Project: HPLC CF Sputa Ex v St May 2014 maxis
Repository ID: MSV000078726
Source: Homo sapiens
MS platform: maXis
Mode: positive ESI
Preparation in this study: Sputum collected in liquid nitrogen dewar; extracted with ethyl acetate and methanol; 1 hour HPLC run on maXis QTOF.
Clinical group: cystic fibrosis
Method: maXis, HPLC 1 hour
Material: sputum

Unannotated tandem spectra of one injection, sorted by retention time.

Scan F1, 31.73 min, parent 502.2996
<moz>437.1931 337.2737 361.2691 119.0854 164.0112 133.1001 194.9971 203.1820 131.0853 438.1970 445.2348 123.0788 185.0108 187.1512 129.0667 157.1040 158.9669 299.2612 361.3019 159.1089 129.0531 457.2376 159.1132 147.1151 184.0765 269.2269 362.2651 120.9675</moz>
<RelativeIntensity>100 100 46 42 37 34 34 33 32 29 27 26 26 25 25 25 25 21 21 20 20 20 19 19 19 19 18 17</RelativeIntensity>

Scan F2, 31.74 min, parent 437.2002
<moz>437.1942 303.1231 178.0566 300.2559 304.1259 119.0925 268.2662 375.2905 155.0127 185.0212 299.2573 411.1059 435.2442 120.0914 144.0243 138.0269 162.1001 166.0325 199.0165 136.9497 303.1678 163.1042 269.1022 309.2163 203.1847 216.0747 392.2220 145.1073</moz>
<RelativeIntensity>100 12 2 2 2 1 1 1 1 1 1 1 1 1 1 1 1 1 1 1 1 1 1 1 1 1 1 1</RelativeIntensity>

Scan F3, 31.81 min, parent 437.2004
<moz>437.1945 303.1195 166.0358 119.0830 185.0167 299.2609 304.1264 267.1176 433.2973 234.9998 259.0949 140.1091 153.1587 150.1078 183.0394 317.9023 322.2273 173.0223 407.0159 229.0867 137.0591 142.0457 303.2904 144.0250 231.0932 300.2645 336.0325 141.9202</moz>
<RelativeIntensity>100 14 4 2 2 2 2 2 2 2 2 2 2 2 2 2 1 1 1 1 1 1 1 1 1 1 1 1</RelativeIntensity>

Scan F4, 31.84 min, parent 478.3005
<moz>184.0751 337.2810 119.0847 137.1272 338.2808 299.2534 437.1906 475.2964 235.1329 343.1838 339.3141 144.1007 258.1120 166.1375 135.1060 288.8634 209.0794 242.9174 442.6643 148.0684 321.9710 321.2258 194.9813 228.9851 163.0788 107.0078 268.3134 437.2011</moz>
<RelativeIntensity>100 41 23 20 19 17 17 17 16 15 13 13 13 12 12 12 12 12 12 11 11 11 11 11 11 11 11 11</RelativeIntensity>

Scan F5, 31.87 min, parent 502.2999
<moz>361.2759 437.1926 129.0577 330.2796 203.1779 131.0853 119.0854 189.1653 133.1020 269.2271 159.1164 137.1001 171.1182 175.1429 445.2383 197.1180 157.1019 185.1300 362.2809 438.1935 177.1607 161.1351 337.2750 149.1342 124.9885 135.1201 121.1018 123.0832</moz>
<RelativeIntensity>100 87 66 39 36 35 29 23 22 22 21 21 20 20 19 18 17 17 17 17 16 16 15 15 15 15 14 14</RelativeIntensity>

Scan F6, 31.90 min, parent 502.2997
<moz>361.2744 437.1963 203.1764 147.1169 175.1147 445.2285 133.1014 269.2266 131.0831 129.0544 145.1010 121.0988 135.1195 163.1457 331.2858 177.1358 362.2859 124.0182 269.2467 157.1061 161.0970 216.0670 119.0866 159.1183 446.2374 124.9852 123.0805 158.1091</moz>
<RelativeIntensity>100 61 50 44 41 38 36 34 33 33 27 25 24 23 23 23 21 21 21 20 20 20 20 20 19 18 18 17</RelativeIntensity>

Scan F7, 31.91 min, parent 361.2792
<moz>269.2944 170.0170 253.1221 262.0960 136.0969 158.9648 238.1159 136.9356 219.9794 139.0331 260.9449 342.1948 344.2540 122.0882 275.1767 295.7232 119.0859 238.1497 58.9706 116.8786 163.0761 193.0894 224.1305 180.9523 240.0406 319.2015 151.0691 162.9466</moz>
<RelativeIntensity>100 93 93 93 91 89 89 87 87 85 85 85 85 84 84 84 82 82 80 78 78 78 78 76 76 76 75 75</RelativeIntensity>

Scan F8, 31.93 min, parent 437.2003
<moz>303.1218 166.0426 259.1072 149.0960 91.9651 304.1239 169.0450 259.0878 317.1710 177.0898 181.0914 302.8956 320.9049 390.3966 363.1901 219.9470 337.2115 207.1402 119.0902 153.0282 329.2905 378.2428 433.3094 87.9353 141.1536 146.9844 209.0448 314.2151</moz>
<RelativeIntensity>100 25 16 15 13 13 12 12 12 11 11 11 11 11 11 11 11 10 10 10 10 10 10 10 10 10 10 10</RelativeIntensity>

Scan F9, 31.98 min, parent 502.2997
<moz>437.1921 457.2318 119.0873 195.0010 161.1304 129.0563 147.1191 438.2075 171.1178 458.2289 203.1782 330.2766 361.2756 377.2617 157.0998 158.9643 245.2251 274.0924 378.2689 291.1723 445.2374 337.2726 312.2231 446.2293 129.0814 439.2222 321.0970 121.1020</moz>
<RelativeIntensity>100 90 64 47 46 44 38 37 35 31 31 28 28 27 26 25 25 25 25 24 24 23 23 23 22 22 21 21</RelativeIntensity>

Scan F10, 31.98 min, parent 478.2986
<moz>337.2732 184.0738 306.2818 339.2910 137.0612 338.2796 475.2713 135.1145 133.1048 307.2816 165.1622 215.0729 233.1103 167.1280 251.1213 292.9019 185.0108 119.0887 450.2385 121.1033 163.0759 163.1472 213.1149 219.0953 147.1114 223.0867 161.1291 273.1484</moz>
<RelativeIntensity>100 71 35 26 26 24 24 23 23 22 20 16 16 15 14 14 14 14 13 13 13 13 13 13 13 13 13 12</RelativeIntensity>

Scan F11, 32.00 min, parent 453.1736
<moz>451.2176 184.0818 174.1486 449.2479 449.2895 325.0393 325.1898 323.1492 242.9265 228.9641 191.0144 177.0179 309.2125 451.2774 285.1479 296.3047 123.0590 193.0921 339.9363 362.2659 282.2706 202.1397 224.1364 137.0683 140.9599 171.0686 209.0839 229.1143</moz>
<RelativeIntensity>100 58 49 43 39 38 36 35 33 33 32 31 31 31 30 30 30 30 30 30 29 28 28 28 28 28 28 28</RelativeIntensity>

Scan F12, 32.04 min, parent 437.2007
<moz>303.1224 233.1849 304.1243 434.2334 395.7265 341.2980 264.2929 167.0371 207.1402 119.0892 166.0478 121.0184 123.0767 323.1888 180.9657 189.0574 215.0353 295.1628 435.2689 184.8879 200.0785 370.9693 280.1534 189.1969 215.0936 265.2701 279.7808 150.1395</moz>
<RelativeIntensity>100 28 24 22 21 20 19 19 19 19 19 18 18 18 18 18 18 18 18 17 17 17 17 17 17 17 17 16</RelativeIntensity>
